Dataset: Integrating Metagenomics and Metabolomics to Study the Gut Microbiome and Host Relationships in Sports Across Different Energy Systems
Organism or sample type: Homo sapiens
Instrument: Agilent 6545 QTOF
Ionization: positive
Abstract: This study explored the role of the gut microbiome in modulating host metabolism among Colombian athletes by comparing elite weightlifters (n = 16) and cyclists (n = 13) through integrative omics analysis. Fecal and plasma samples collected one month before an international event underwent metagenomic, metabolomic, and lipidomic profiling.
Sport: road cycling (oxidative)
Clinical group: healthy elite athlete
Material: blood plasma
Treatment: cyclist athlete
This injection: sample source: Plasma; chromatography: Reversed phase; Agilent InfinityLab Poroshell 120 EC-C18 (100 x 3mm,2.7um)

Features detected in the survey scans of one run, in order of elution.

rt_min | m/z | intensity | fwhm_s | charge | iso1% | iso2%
17.81 | 823.607 | 2.7e3 | 13 | - | - | -
17.81 | 71.086 | 2.7e3 | 16 | - | - | -
17.81 | 736.574 | 2.3e3 | 14 | - | - | -
17.81 | 873.546 | 2.3e3 | 17 | 1 | 88 | -
17.81 | 719.580 | 2.3e3 | 12 | - | - | -
17.81 | 857.719 | 2.2e3 | 19 | - | - | -
17.81 | 719.535 | 2.0e3 | 9 | - | - | -
17.82 | 817.593 | 4.9e3 | 23 | - | - | -
17.82 | 370.356 | 4.5e3 | 36 | - | - | -
17.82 | 821.585 | 4.0e3 | 19 | - | - | -
17.82 | 721.591 | 2.4e3 | 29 | - | - | -
17.82 | 899.496 | 2.1e3 | 26 | - | - | -
17.82 | 801.619 | 2.0e3 | 19 | - | - | -
17.84 | 635.464 | 7.7e3 | 15 | 1 | 39 | -
17.84 | 263.237 | 6.3e3 | 12 | - | - | -
17.84 | 747.600 | 5.8e3 | 20 | - | - | -
17.84 | 312.327 | 5.7e3 | 7 | - | - | -
17.84 | 848.649 | 3.4e3 | 154 | 1 | 53 | -
17.84 | 802.670 | 2.5e3 | 27 | - | - | -
17.84 | 847.545 | 1.8e3 | 8 | - | - | -
17.86 | 299.258 | 5.8e3 | 9 | - | - | -
17.86 | 317.270 | 5.6e3 | 7 | - | - | -
17.86 | 720.553 | 3.7e3 | 38 | - | - | -
17.86 | 733.610 | 3.5e3 | 22 | - | - | -
17.86 | 614.536 | 3.4e3 | 4 | - | - | -
17.86 | 840.635 | 3.4e3 | 28 | - | - | -
17.86 | 245.227 | 3.4e3 | 11 | - | - | -
17.86 | 95.086 | 2.9e3 | 8 | - | - | -
17.86 | 57.070 | 2.6e3 | 11 | - | - | -
17.86 | 751.625 | 2.6e3 | 10 | - | - | -
17.86 | 826.595 | 2.4e3 | 7 | - | - | -
17.86 | 924.489 | 2.2e3 | 36 | - | - | -
17.86 | 107.086 | 2.1e3 | 4 | - | - | -
17.86 | 123.117 | 2.0e3 | 13 | - | - | -
17.87 | 758.221 | 3.7e3 | 29 | - | - | -
17.87 | 133.086 | 3.6e3 | 87 | - | - | -
17.87 | 177.113 | 2.8e3 | 17 | - | - | -
17.87 | 729.667 | 2.6e3 | 8 | - | - | -
17.87 | 774.652 | 2.6e3 | 6 | - | - | -
17.89 | 862.503 | 6.5e3 | 18 | 1 | 49 | -
